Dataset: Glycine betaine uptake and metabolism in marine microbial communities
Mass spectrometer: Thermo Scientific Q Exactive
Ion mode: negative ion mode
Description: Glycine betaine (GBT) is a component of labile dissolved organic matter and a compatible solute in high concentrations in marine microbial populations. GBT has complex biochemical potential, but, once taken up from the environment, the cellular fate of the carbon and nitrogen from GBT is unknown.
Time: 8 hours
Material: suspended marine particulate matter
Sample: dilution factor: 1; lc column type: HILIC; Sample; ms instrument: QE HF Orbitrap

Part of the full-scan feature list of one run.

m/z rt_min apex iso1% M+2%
61.0359 10.82 3.5e5 - -
150.0664 10.82 3.0e5 - -
147.0667 10.82 2.7e5 - -
93.0082 10.82 2.4e5 - -
107.0240 10.82 2.3e5 - -
198.0780 10.82 2.1e5 - -
121.0397 10.82 1.6e5 - -
164.0346 10.82 1.4e5 - -
100.0393 10.82 1.1e5 - -
80.9156 10.86 1.9e5 - -
114.9350 10.86 1.8e5 - -
155.9460 10.86 1.4e5 - -
134.8937 10.87 1.1e5 - -
87.0188 10.87 9.7e4 - -
227.9396 10.89 2.1e5 - -
108.0192 10.89 1.7e5 - -
113.0234 10.90 1.3e5 - -
215.0325 10.92 2.3e5 - -
88.0028 10.92 1.8e5 - -
78.9176 10.92 1.5e5 - -
89.0232 10.92 1.5e5 - -
228.0695 10.92 1.3e5 - -
189.0768 10.93 2.7e5 - -
339.9043 10.93 1.9e5 - -
85.0283 10.93 1.6e5 - -
141.0005 10.93 1.1e5 - -
61.0270 10.96 3.0e5 - -
345.1307 10.96 2.4e5 - -
110.0348 10.96 1.8e5 - -
61.0051 10.98 1.8e5 - -
143.0342 10.98 8.3e4 - -
114.9351 11.01 2.1e5 - -
131.0353 11.02 4.2e5 - -
102.0549 11.05 1.5e5 - -
78.9176 11.05 1.2e5 - -
60.8695 11.07 6.9e5 - -
61.0168 11.09 3.6e5 - -
214.9335 11.10 1.3e5 - -
188.9537 11.12 9.9e4 - -
92.0494 11.13 1.4e5 - -
